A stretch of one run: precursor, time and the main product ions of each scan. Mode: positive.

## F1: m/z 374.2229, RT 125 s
70-100% at m/z 227.175.
30-70% at m/z 199.180, 374.227.
10-30% at m/z 86.096, 148.060, 261.145.

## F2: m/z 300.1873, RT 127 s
70-100% at m/z 116.071.
10-30% at m/z 157.133, 185.128.
0-10% at m/z 86.096.

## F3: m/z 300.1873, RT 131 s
70-100% at m/z 116.071.
10-30% at m/z 157.133, 185.128.
0-10% at m/z 86.096.

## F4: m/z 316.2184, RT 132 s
70-100% at m/z 199.180.
30-70% at m/z 86.096, 227.175.
10-30% at m/z 203.138.

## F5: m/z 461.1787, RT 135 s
70-100% at m/z 185.098.
30-70% at m/z 126.025.
10-30% at m/z 127.032.
0-10% at m/z 60.081, 232.096.

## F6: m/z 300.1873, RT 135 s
70-100% at m/z 116.071.
10-30% at m/z 157.133, 185.129.
0-10% at m/z 86.097.

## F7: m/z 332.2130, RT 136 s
70-100% at m/z 173.129, 201.123.
10-30% at m/z 215.139.
0-10% at m/z 86.097, 101.070, 187.143.

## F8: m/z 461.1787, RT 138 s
70-100% at m/z 185.098, 417.196.
10-30% at m/z 358.121.
0-10% at m/z 186.106, 240.098, 418.195.

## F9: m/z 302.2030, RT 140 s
70-100% at m/z 72.080.
10-30% at m/z 44.049, 55.053, 86.096.

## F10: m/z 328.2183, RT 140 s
70-100% at m/z 229.155, 328.222.
10-30% at m/z 70.064, 116.070, 120.079, 183.148, 197.128, 211.143, 215.139.
0-10% at m/z 86.096, 169.132, 182.080, 185.164, 195.110, 213.158.

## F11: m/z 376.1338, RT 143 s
70-100% at m/z 359.112.
30-70% at m/z 225.091, 269.117, 279.101, 295.096, 297.111, 323.091.
10-30% at m/z 131.048, 159.044, 305.079, 313.105, 341.102, 376.138.
0-10% at m/z 107.049, 119.050, 160.052, 243.101, 277.084.

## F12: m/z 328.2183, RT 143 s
70-100% at m/z 328.223.
30-70% at m/z 215.139, 229.155.
10-30% at m/z 197.128.
0-10% at m/z 70.065, 116.071, 169.133, 183.148, 211.145.

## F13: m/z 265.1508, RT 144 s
70-100% at m/z 72.081.
10-30% at m/z 166.086, 265.154.
0-10% at m/z 120.082.

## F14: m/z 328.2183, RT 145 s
70-100% at m/z 328.222.
30-70% at m/z 229.154.
10-30% at m/z 70.065, 197.128, 215.138.
0-10% at m/z 116.069, 169.133, 183.148, 211.144.

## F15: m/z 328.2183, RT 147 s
70-100% at m/z 328.223.
30-70% at m/z 197.128, 229.155.
10-30% at m/z 70.065, 169.133, 183.148, 211.145.
0-10% at m/z 72.082, 86.096, 215.137, 282.221.

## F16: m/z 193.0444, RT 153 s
70-100% at m/z 123.093.
30-70% at m/z 193.047.
10-30% at m/z 71.085, 151.062.
0-10% at m/z 43.053, 55.057, 104.052, 105.051, 134.032.

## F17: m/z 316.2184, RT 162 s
70-100% at m/z 157.133, 185.128.
30-70% at m/z 86.097.
0-10% at m/z 132.102, 203.139, 316.222.

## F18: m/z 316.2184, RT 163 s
70-100% at m/z 157.133, 185.128.
30-70% at m/z 86.097.
10-30% at m/z 132.102, 203.138.
0-10% at m/z 245.185.

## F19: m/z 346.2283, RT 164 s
70-100% at m/z 187.144, 215.138.
10-30% at m/z 86.096, 233.150, 346.233.
0-10% at m/z 328.221.

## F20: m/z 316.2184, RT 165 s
70-100% at m/z 157.133, 185.128.
30-70% at m/z 86.096.
10-30% at m/z 132.102, 203.138.
0-10% at m/z 316.221.

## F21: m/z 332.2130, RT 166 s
70-100% at m/z 173.129, 201.123.
10-30% at m/z 86.096, 132.102, 219.133.
0-10% at m/z 314.206.

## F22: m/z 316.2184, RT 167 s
70-100% at m/z 157.133, 185.128.
30-70% at m/z 86.097.
0-10% at m/z 132.102, 171.151, 199.143, 203.139.

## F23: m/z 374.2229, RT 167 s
70-100% at m/z 243.134.
10-30% at m/z 86.096, 132.102, 215.140, 374.227.
0-10% at m/z 171.148, 190.106, 197.128, 199.142, 261.145, 356.218.

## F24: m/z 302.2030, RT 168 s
70-100% at m/z 143.118.
30-70% at m/z 86.096, 171.112.
10-30% at m/z 132.102.
0-10% at m/z 185.128, 189.124, 284.111, 302.206.

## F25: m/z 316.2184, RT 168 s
70-100% at m/z 157.133, 185.128.
30-70% at m/z 86.097.
10-30% at m/z 132.102, 203.138, 316.223.
0-10% at m/z 245.185.

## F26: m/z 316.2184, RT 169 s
70-100% at m/z 157.133, 185.128.
30-70% at m/z 86.097.
10-30% at m/z 132.102, 203.140.
0-10% at m/z 245.186, 316.222.

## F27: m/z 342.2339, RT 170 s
70-100% at m/z 229.155, 342.239.
10-30% at m/z 70.065, 183.149, 211.145.
0-10% at m/z 86.097.

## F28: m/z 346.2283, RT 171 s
70-100% at m/z 215.138.
30-70% at m/z 187.144, 233.149.
10-30% at m/z 86.096, 328.222, 346.233.
0-10% at m/z 74.059, 132.101, 176.089, 201.122, 295.152.

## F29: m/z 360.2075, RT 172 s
70-100% at m/z 201.123, 229.118.
10-30% at m/z 86.097, 132.101.
0-10% at m/z 148.098, 162.113, 342.202, 360.212.

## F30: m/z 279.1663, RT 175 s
70-100% at m/z 86.097.
10-30% at m/z 120.081, 166.086, 279.171.

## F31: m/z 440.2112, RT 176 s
70-100% at m/z 440.218.
30-70% at m/z 154.061.
10-30% at m/z 166.098, 192.065, 210.075.
0-10% at m/z 110.070, 120.079, 136.051, 167.102, 176.087, 191.058, 205.073, 211.100, 259.141, 292.120, 303.157, 354.119, 422.185.

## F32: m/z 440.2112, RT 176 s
70-100% at m/z 166.098.
10-30% at m/z 110.070, 154.062.
0-10% at m/z 108.056, 136.050, 138.066.

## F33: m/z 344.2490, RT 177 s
70-100% at m/z 185.165, 213.160.
10-30% at m/z 86.097, 199.180, 231.170, 344.253.
0-10% at m/z 227.175.

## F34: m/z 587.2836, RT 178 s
70-100% at m/z 587.292.
10-30% at m/z 285.143, 303.155, 475.238, 569.280.
0-10% at m/z 173.091, 191.103, 391.689, 397.194.

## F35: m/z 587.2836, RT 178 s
70-100% at m/z 285.144.
30-70% at m/z 173.092, 191.102, 303.154.
10-30% at m/z 131.081, 475.238.
0-10% at m/z 569.280, 587.289.

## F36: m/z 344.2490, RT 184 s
70-100% at m/z 185.165, 213.159.
10-30% at m/z 86.096, 344.254.
0-10% at m/z 72.081, 231.170.

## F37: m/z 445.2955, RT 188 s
70-100% at m/z 231.170, 445.302.
30-70% at m/z 296.197.
10-30% at m/z 72.080, 215.139, 314.207.
0-10% at m/z 197.128, 201.122, 332.217, 427.290.

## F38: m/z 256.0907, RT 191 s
70-100% at m/z 238.105.
10-30% at m/z 70.066, 162.092, 182.083, 210.111, 238.943.
0-10% at m/z 120.078, 130.063, 254.070.

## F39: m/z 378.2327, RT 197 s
70-100% at m/z 213.159.
30-70% at m/z 185.165.
10-30% at m/z 86.096.
0-10% at m/z 166.086, 233.166, 261.160, 265.152.

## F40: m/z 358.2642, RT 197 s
70-100% at m/z 199.181, 227.176.
30-70% at m/z 86.096.
10-30% at m/z 245.186, 358.269.

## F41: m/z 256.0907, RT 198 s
70-100% at m/z 256.095.
30-70% at m/z 107.049.
10-30% at m/z 109.064, 110.095, 130.064, 140.031, 208.028, 211.145, 226.064, 238.084.
0-10% at m/z 72.082, 183.045, 206.013, 216.052, 235.064.

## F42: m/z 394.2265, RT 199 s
70-100% at m/z 263.138.
30-70% at m/z 235.145, 394.232.
10-30% at m/z 136.076, 201.123, 229.119.
0-10% at m/z 72.082, 90.053, 132.101, 158.095, 231.165, 247.149, 281.148, 334.174.

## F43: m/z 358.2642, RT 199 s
70-100% at m/z 199.180, 227.175.
30-70% at m/z 86.096.
10-30% at m/z 358.269.
0-10% at m/z 245.187.

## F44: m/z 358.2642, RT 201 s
70-100% at m/z 199.180, 227.175.
30-70% at m/z 86.097.
10-30% at m/z 358.269.

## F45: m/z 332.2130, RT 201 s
70-100% at m/z 174.149.
10-30% at m/z 86.096, 132.102, 159.075.
0-10% at m/z 131.082.

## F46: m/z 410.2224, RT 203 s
70-100% at m/z 159.113, 182.082, 224.128.
30-70% at m/z 136.076, 165.054.
10-30% at m/z 187.108, 207.101.
0-10% at m/z 72.080, 114.091, 186.222, 225.130.

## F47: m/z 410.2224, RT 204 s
70-100% at m/z 224.128.
10-30% at m/z 159.113, 187.107, 410.228.
0-10% at m/z 182.082.

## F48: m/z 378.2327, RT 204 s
70-100% at m/z 213.159.
30-70% at m/z 185.165.
10-30% at m/z 86.096, 166.086, 378.237.
0-10% at m/z 219.148, 247.144, 265.156, 279.168.

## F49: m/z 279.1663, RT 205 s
70-100% at m/z 86.097.
10-30% at m/z 166.086, 279.170.

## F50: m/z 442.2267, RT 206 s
70-100% at m/z 277.154.
30-70% at m/z 249.160.
10-30% at m/z 86.097, 329.149, 442.232.
0-10% at m/z 136.075.

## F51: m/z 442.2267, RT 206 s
70-100% at m/z 136.076, 249.159.
30-70% at m/z 86.096.
10-30% at m/z 277.155, 329.148.
0-10% at m/z 120.079, 166.085.

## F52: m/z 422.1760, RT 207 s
70-100% at m/z 422.182.
10-30% at m/z 192.064, 353.112.
0-10% at m/z 354.120.

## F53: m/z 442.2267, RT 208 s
70-100% at m/z 249.159, 277.153.
30-70% at m/z 442.232.
10-30% at m/z 136.075, 329.146.
0-10% at m/z 86.097, 116.071, 250.161, 277.117, 424.217.

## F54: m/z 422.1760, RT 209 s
70-100% at m/z 192.065.
30-70% at m/z 353.112.
0-10% at m/z 354.120.

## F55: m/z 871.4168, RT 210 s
70-100% at m/z 759.375, 871.428.
30-70% at m/z 569.280.
10-30% at m/z 285.143, 475.237, 587.291, 853.418.
0-10% at m/z 173.091, 303.153, 457.232, 760.374.

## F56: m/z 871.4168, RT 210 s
70-100% at m/z 285.144.
30-70% at m/z 173.092.
10-30% at m/z 131.082, 191.102, 569.281.
0-10% at m/z 114.055, 267.134, 303.155.

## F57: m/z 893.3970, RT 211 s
70-100% at m/z 307.126, 591.261, 609.273.
10-30% at m/z 479.212.
0-10% at m/z 225.123, 325.134, 419.169, 437.182, 497.220, 574.268, 610.279, 781.352.

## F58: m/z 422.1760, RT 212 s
70-100% at m/z 422.182.
10-30% at m/z 192.064, 353.111.
0-10% at m/z 191.058, 205.073, 354.117.

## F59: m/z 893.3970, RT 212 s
70-100% at m/z 609.272, 893.408.
30-70% at m/z 307.125, 591.262.
10-30% at m/z 610.276.
0-10% at m/z 136.037, 195.072, 325.136, 479.213, 592.269, 781.354.

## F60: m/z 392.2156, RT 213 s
70-100% at m/z 192.105.
10-30% at m/z 201.123, 293.152, 392.220.
0-10% at m/z 150.057, 199.180, 227.176, 261.159, 374.210.

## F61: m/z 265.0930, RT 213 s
70-100% at m/z 206.084.
30-70% at m/z 167.061, 219.092.
10-30% at m/z 140.050, 205.075, 247.085.
0-10% at m/z 193.076, 207.090, 218.081.

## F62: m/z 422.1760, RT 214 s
70-100% at m/z 192.064.
30-70% at m/z 353.112.
10-30% at m/z 354.120.
0-10% at m/z 176.089, 191.057, 386.156, 404.168.

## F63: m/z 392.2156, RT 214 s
70-100% at m/z 192.105.
10-30% at m/z 201.122, 293.151, 374.208, 392.220.
0-10% at m/z 72.079, 150.059, 173.128, 199.179, 227.175, 233.165, 314.149, 374.133.

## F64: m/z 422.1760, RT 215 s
70-100% at m/z 422.182.
30-70% at m/z 192.064.
10-30% at m/z 353.111.
0-10% at m/z 352.101, 354.119.

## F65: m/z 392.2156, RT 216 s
70-100% at m/z 192.105.
10-30% at m/z 200.114, 201.123, 227.172, 233.162, 293.152.
0-10% at m/z 104.052, 128.104, 150.056, 173.128, 199.112, 199.176, 203.079, 227.106, 246.120, 261.158, 314.153, 361.657.

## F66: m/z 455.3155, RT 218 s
70-100% at m/z 229.154.
30-70% at m/z 342.238.
10-30% at m/z 211.141, 245.186, 285.144, 324.228, 340.258.
0-10% at m/z 86.096, 128.073, 173.093, 174.030, 183.149, 227.170, 267.133, 313.062, 419.131, 425.224, 437.122.

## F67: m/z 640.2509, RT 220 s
70-100% at m/z 440.171.
30-70% at m/z 640.258.
10-30% at m/z 213.101, 622.249.
0-10% at m/z 441.171, 458.178.

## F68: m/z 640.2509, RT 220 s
70-100% at m/z 213.102.
10-30% at m/z 185.107, 228.077.

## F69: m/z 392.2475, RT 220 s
70-100% at m/z 199.180, 227.175.
10-30% at m/z 86.096, 166.086, 192.105, 201.122, 233.164, 392.253.
0-10% at m/z 195.854, 200.187, 246.128, 254.048, 261.159, 262.165, 279.170, 317.093, 351.108.

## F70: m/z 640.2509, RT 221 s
70-100% at m/z 440.171.
30-70% at m/z 640.260.
10-30% at m/z 458.183, 622.247.
0-10% at m/z 213.102, 441.172.

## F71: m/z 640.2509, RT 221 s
70-100% at m/z 213.103, 440.171.
10-30% at m/z 228.076.

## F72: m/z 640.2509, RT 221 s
70-100% at m/z 213.102.
10-30% at m/z 185.107, 228.076.

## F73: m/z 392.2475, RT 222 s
70-100% at m/z 199.181, 227.175.
10-30% at m/z 86.096, 233.162, 261.159, 392.253.
0-10% at m/z 166.086, 228.179, 279.167.

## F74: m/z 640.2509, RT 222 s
70-100% at m/z 440.171.
30-70% at m/z 622.250.
10-30% at m/z 213.102, 458.181, 640.260.
0-10% at m/z 441.172.

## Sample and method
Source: Penicillium atrosanguineum
MS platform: 6545 Q-TOF LC/MS
Preparation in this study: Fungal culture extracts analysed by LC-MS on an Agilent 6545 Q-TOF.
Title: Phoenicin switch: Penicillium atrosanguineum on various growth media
